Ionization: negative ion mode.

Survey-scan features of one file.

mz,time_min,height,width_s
593.149,16.80,2.5e1,8
325.174,16.80,2.4e1,30
637.114,16.80,1.4e1,15
805.169,16.80,1.2e1,5
656.393,16.80,7.1e0,8
216.846,16.82,1.9e1,13
176.838,16.82,1.2e1,8
258.969,16.84,2.3e1,12
691.524,16.85,3.0e1,13
144.918,16.85,1.9e1,24
144.880,16.85,1.8e1,13
461.080,16.85,9.1e0,9
645.506,16.87,1.6e1,7
156.890,16.87,1.2e1,7
190.883,16.87,7.9e0,8
132.919,16.89,1.9e1,15
695.524,16.89,1.2e1,13
222.829,16.89,8.1e0,5
833.604,16.89,5.1e0,8
180.984,16.90,1.1e1,5
655.400,16.92,1.2e1,8
397.208,16.94,2.8e1,9
425.091,16.94,1.8e1,23
927.204,16.94,1.5e1,20
270.771,16.94,1.5e1,7
180.832,16.94,8.9e0,6
459.313,16.94,8.1e0,10
243.810,16.94,6.1e0,6
126.899,16.95,2.2e1,11
685.358,16.95,2.0e1,3
594.142,16.95,1.4e1,7
791.179,16.95,9.1e0,7
161.887,16.97,1.9e1,11
176.833,16.97,1.1e1,5
683.459,16.97,9.2e0,7
299.758,16.97,6.1e0,8
617.368,16.97,5.6e0,9
486.267,16.99,1.4e1,9
822.575,16.99,1.2e1,6
240.867,17.01,5.1e0,9
465.314,17.02,2.9e1,7
156.886,17.02,1.3e1,9
164.889,17.04,1.4e1,11
179.006,17.04,1.1e1,8
135.899,17.04,1.0e1,8
146.893,17.04,9.9e0,6
169.980,17.06,2.8e1,22
218.816,17.06,1.3e1,8
681.519,17.06,1.3e1,7
699.468,17.06,1.1e1,4
174.949,17.06,6.1e0,8
653.457,17.07,1.8e1,12
808.596,17.07,1.7e1,8
577.135,17.07,1.0e1,7
494.969,17.07,5.1e0,10
294.171,17.09,2.3e1,32
169.871,17.09,2.1e1,21
234.809,17.09,1.8e1,20
102.930,17.09,1.7e1,30
202.851,17.09,1.4e1,14
295.167,17.09,1.3e1,7
835.657,17.09,1.0e1,10
518.960,17.09,9.1e0,19
113.983,17.09,9.1e0,13
219.974,17.11,3.2e1,58
808.612,17.11,1.6e1,9
196.993,17.11,8.1e0,9
764.550,17.11,7.1e0,6
714.163,17.12,2.8e1,17
1001.219,17.12,1.5e1,6
161.884,17.12,1.5e1,11
135.892,17.12,9.2e0,9
380.695,17.12,4.1e0,7
593.135,17.14,3.4e1,7
146.955,17.14,1.3e1,6
130.987,17.14,1.2e1,13
224.988,17.14,8.1e0,10
696.540,17.14,5.9e0,9
609.123,17.14,5.1e0,5
201.849,17.16,3.0e1,19
692.522,17.16,2.5e1,8
158.883,17.16,1.3e1,5
102.932,17.18,1.6e1,6
156.889,17.18,1.3e1,22
142.880,17.18,1.3e1,19
252.933,17.18,4.7e0,8
760.598,17.19,2.4e1,16
258.971,17.19,2.3e1,7
162.890,17.19,1.9e1,8
167.870,17.19,1.7e1,13
645.514,17.19,1.4e1,11
180.981,17.19,1.2e1,8
811.171,17.19,1.0e1,9
258.973,17.23,2.5e1,16
637.127,17.23,2.4e1,10
144.916,17.23,2.0e1,21
116.183,17.23,1.4e1,13
292.987,17.23,8.1e0,10
320.712,17.23,7.1e0,9
218.982,17.23,7.1e0,10
180.834,17.24,1.6e1,15
146.959,17.24,1.0e1,12
125.925,17.24,9.1e0,8
286.981,17.24,7.1e0,7
637.135,17.26,1.9e1,10
805.170,17.26,1.4e1,6
230.976,17.26,1.2e1,9
695.533,17.26,1.0e1,7
473.269,17.26,5.1e0,11
144.878,17.28,3.1e1,13
176.842,17.28,2.0e1,14
158.884,17.28,1.1e1,7
368.964,17.29,1.6e1,8
430.969,17.29,1.1e1,7
502.110,17.29,7.1e0,9
763.565,17.31,1.5e1,7
1001.231,17.31,1.4e1,6
144.921,17.31,1.3e1,7
471.328,17.31,7.1e0,8
279.982,17.31,4.1e0,9
130.986,17.33,1.3e1,6
766.598,17.33,8.1e0,9
126.901,17.35,2.0e1,50
811.179,17.35,1.1e1,6
218.974,17.35,9.1e0,9
188.879,17.35,5.1e0,10
714.151,17.36,2.9e1,15
425.090,17.36,2.2e1,10
179.007,17.36,1.5e1,9
947.187,17.36,1.1e1,12
136.886,17.38,1.8e1,10
790.198,17.38,1.7e1,8
180.982,17.38,1.5e1,14
234.812,17.38,1.4e1,23
791.179,17.38,1.1e1,13
272.773,17.38,7.8e0,6
344.879,17.38,7.1e0,11
185.858,17.38,6.1e0,9
693.177,17.38,6.1e0,8
219.974,17.40,3.4e1,14
102.928,17.40,1.1e1,13
256.090,17.40,6.1e0,13
160.885,17.41,3.0e1,9
667.491,17.41,2.9e1,10
501.118,17.41,2.4e1,5
1001.215,17.41,1.9e1,14
805.193,17.41,1.6e1,9
159.888,17.43,2.1e1,17
164.888,17.43,1.4e1,14
218.822,17.46,1.3e1,11
441.234,17.48,2.4e1,8
692.514,17.48,2.3e1,18
517.116,17.48,1.3e1,6
368.968,17.48,1.3e1,11
130.989,17.48,1.2e1,11
695.520,17.50,2.4e1,18
161.889,17.50,2.3e1,19
126.903,17.50,2.2e1,8
196.994,17.50,1.3e1,13
179.000,17.50,1.3e1,28
764.547,17.50,1.2e1,8
428.975,17.50,1.0e1,6
330.971,17.50,8.0e0,9
309.164,17.50,7.1e0,6
593.137,17.52,3.3e1,29
198.855,17.52,1.1e1,8
294.174,17.52,8.1e0,9
178.837,17.55,3.6e1,18
134.889,17.55,2.3e1,12
169.980,17.55,1.9e1,8
425.076,17.55,1.6e1,10
156.894,17.55,1.3e1,6
164.891,17.55,1.1e1,9
397.217,17.55,9.1e0,7
793.157,17.55,8.1e0,9
144.882,17.58,2.6e1,18
136.889,17.58,1.3e1,8
517.108,17.60,1.1e1,7
258.973,17.62,2.6e1,9
176.837,17.62,2.2e1,19
268.775,17.62,1.8e1,6
167.871,17.63,3.3e1,14
325.171,17.63,2.3e1,16
171.869,17.63,1.8e1,6
763.548,17.65,1.8e1,14
790.193,17.65,1.7e1,11
760.607,17.67,2.4e1,6
808.607,17.67,2.1e1,10
735.145,17.67,2.0e1,4
401.908,17.67,1.6e1,7
167.873,17.69,2.7e1,7
791.165,17.69,1.5e1,13
605.857,17.69,1.4e1,5
758.807,17.69,1.4e1,5
140.974,17.69,9.1e0,7
157.005,17.70,2.8e1,8
426.921,17.70,1.9e1,7
672.827,17.72,2.8e1,9
468.882,17.74,3.0e1,6
292.974,17.74,2.8e1,6
117.918,17.74,2.8e1,4
159.890,17.74,2.4e1,14
219.975,17.77,2.4e1,8
118.920,17.77,1.1e1,8
320.743,17.91,3.3e1,6
163.881,17.92,2.8e1,9
754.461,17.92,2.7e1,8
184.883,17.94,3.2e1,25
103.916,17.94,3.0e1,9
148.897,17.96,3.1e1,14
256.816,17.96,2.4e1,10
186.879,17.96,2.3e1,5
695.468,17.97,3.5e1,8
788.414,17.97,3.1e1,8
249.802,17.97,2.5e1,14
215.815,17.99,3.0e1,13
338.843,17.99,2.7e1,8
259.815,17.99,2.6e1,12
140.893,18.01,3.5e1,14
192.881,18.01,3.1e1,23
687.459,18.01,2.9e1,9
604.526,18.01,2.9e1,7
486.646,18.01,2.5e1,10
740.432,18.03,3.6e1,7
475.663,18.03,3.6e1,12
401.695,18.03,3.6e1,15
166.887,18.03,3.4e1,36
881.313,18.03,3.1e1,6
830.403,18.03,3.1e1,10
500.600,18.03,3.0e1,8
240.859,18.03,2.9e1,17
651.498,18.04,3.4e1,8
745.447,18.04,3.4e1,5
583.555,18.04,3.4e1,9
809.362,18.04,3.3e1,6
545.575,18.04,3.3e1,8
215.819,18.04,3.2e1,11
145.892,18.04,2.8e1,25
410.694,18.04,2.7e1,12
733.421,18.04,2.5e1,9
749.416,18.04,2.3e1,6
312.779,18.06,3.1e1,22
537.686,18.06,2.6e1,6
887.321,18.08,3.0e1,8
611.547,18.08,2.9e1,6
142.890,18.08,2.5e1,12
697.452,18.09,2.8e1,10
584.562,18.11,3.5e1,8
407.701,18.13,3.6e1,7
821.401,18.13,2.6e1,9
394.822,18.14,3.3e1,9
688.460,18.14,2.7e1,7
604.542,18.14,2.7e1,7
187.880,18.16,3.3e1,8
246.851,18.18,3.3e1,8
661.485,18.18,3.0e1,5
541.567,18.18,2.1e1,8
506.590,18.20,3.1e1,12
215.817,18.20,2.1e1,6
370.712,18.20,2.0e1,8
777.407,18.21,2.5e1,12
355.706,18.21,2.2e1,12
779.424,18.21,1.9e1,8
403.704,18.23,2.9e1,15
745.469,18.23,2.7e1,7
187.884,18.23,2.5e1,27
391.692,18.23,2.2e1,9
140.892,18.25,2.0e1,5
354.715,18.25,1.8e1,8
508.599,18.26,3.2e1,7
396.817,18.28,2.1e1,9
340.843,18.28,1.8e1,5
433.642,18.30,3.2e1,8
438.656,18.30,2.8e1,10
393.691,18.30,2.3e1,9
148.896,18.30,2.1e1,18
620.518,18.30,1.5e1,9
660.495,18.31,3.1e1,7
137.002,18.31,2.9e1,31
240.856,18.31,2.9e1,13
548.602,18.33,3.3e1,4
436.664,18.33,3.1e1,11
437.662,18.33,3.1e1,5
476.660,18.33,2.4e1,10
511.589,18.33,2.0e1,10
394.814,18.35,3.3e1,14
322.745,18.35,1.9e1,9
247.932,18.37,2.8e1,16
202.891,18.37,1.6e1,6
371.701,18.37,1.6e1,7
525.670,18.38,2.7e1,8
510.600,18.40,3.2e1,6
636.568,18.40,2.9e1,7
517.588,18.40,2.5e1,9
635.566,18.40,2.4e1,8
148.893,18.40,1.5e1,9
575.551,18.40,1.3e1,10
541.569,18.40,1.2e1,9
506.604,18.42,2.8e1,13
582.562,18.42,2.5e1,8
276.782,18.42,1.9e1,9
140.893,18.43,2.3e1,47
270.791,18.43,2.1e1,9
577.553,18.43,1.9e1,6
442.669,18.45,3.2e1,8
510.594,18.45,2.5e1,8
454.655,18.45,2.4e1,16
432.641,18.45,1.9e1,6
502.586,18.45,1.7e1,12
492.618,18.45,1.3e1,8
516.601,18.47,2.8e1,6
272.786,18.47,2.0e1,15
379.703,18.48,1.8e1,9
419.672,18.48,1.8e1,9
387.761,18.48,1.3e1,14
585.552,18.50,2.7e1,6
218.823,18.50,2.6e1,26
244.847,18.50,2.4e1,10
184.884,18.50,2.3e1,14
507.583,18.50,2.2e1,8
450.748,18.50,1.9e1,7
388.811,18.50,1.8e1,4
539.685,18.50,1.8e1,8
420.668,18.50,1.7e1,15
497.672,18.50,1.7e1,12
145.892,18.50,1.6e1,42
285.775,18.50,1.5e1,8
599.534,18.52,2.0e1,15
517.640,18.52,1.7e1,5
322.778,18.52,1.5e1,8
821.471,18.54,2.0e1,7
402.700,18.55,2.7e1,10
312.768,18.55,2.6e1,21
202.888,18.55,2.6e1,10
287.766,18.55,1.6e1,12
378.693,18.55,1.4e1,6
142.890,18.55,1.3e1,10
638.581,18.57,2.3e1,10
401.698,18.57,2.3e1,8
391.817,18.57,2.1e1,6
405.697,18.57,2.0e1,6
259.816,18.57,1.5e1,14
451.660,18.59,3.3e1,24
589.553,18.59,2.3e1,9
148.895,18.59,2.1e1,22
430.651,18.59,1.8e1,5
446.671,18.60,3.0e1,8
586.558,18.60,2.2e1,11
689.485,18.60,1.6e1,8
148.893,18.60,1.6e1,6
448.673,18.62,3.6e1,7
144.891,18.62,3.1e1,10
432.652,18.62,2.3e1,7
243.852,18.62,1.8e1,6
403.696,18.62,1.7e1,17
433.656,18.62,1.6e1,7
365.701,18.65,3.3e1,8
393.812,18.65,1.8e1,14
688.525,18.65,1.7e1,8
514.595,18.67,2.5e1,13
163.882,18.67,2.1e1,7
741.444,18.67,1.7e1,6
463.679,18.67,1.2e1,7
509.601,18.69,2.6e1,15
502.595,18.69,2.1e1,15
244.850,18.69,2.0e1,13
406.698,18.69,1.9e1,10
317.762,18.69,1.7e1,10
443.667,18.71,2.1e1,9
405.691,18.71,1.7e1,7
537.697,18.71,1.6e1,5
344.849,18.71,1.3e1,4
504.610,18.72,2.4e1,9
506.607,18.72,2.0e1,15
187.880,18.72,1.9e1,10
367.715,18.74,2.8e1,11
523.606,18.74,2.5e1,7
416.677,18.74,2.0e1,13
429.787,18.74,1.9e1,15
594.578,18.76,3.3e1,10
240.853,18.76,2.9e1,9
137.003,18.76,2.7e1,34
242.851,18.76,2.6e1,7
272.781,18.76,2.1e1,17
441.672,18.76,2.0e1,11
754.503,18.76,1.5e1,7
218.819,18.77,2.7e1,11
102.944,18.77,2.1e1,14
238.859,18.77,1.7e1,28
174.884,18.77,1.3e1,9
309.776,18.79,2.7e1,9
510.593,18.79,2.3e1,5
440.652,18.79,1.8e1,9
707.493,18.79,1.7e1,6
258.822,18.79,1.7e1,7
142.892,18.79,1.6e1,9
298.784,18.81,3.5e1,9
512.601,18.81,2.8e1,11
674.555,18.81,1.7e1,8
361.707,18.82,3.5e1,6
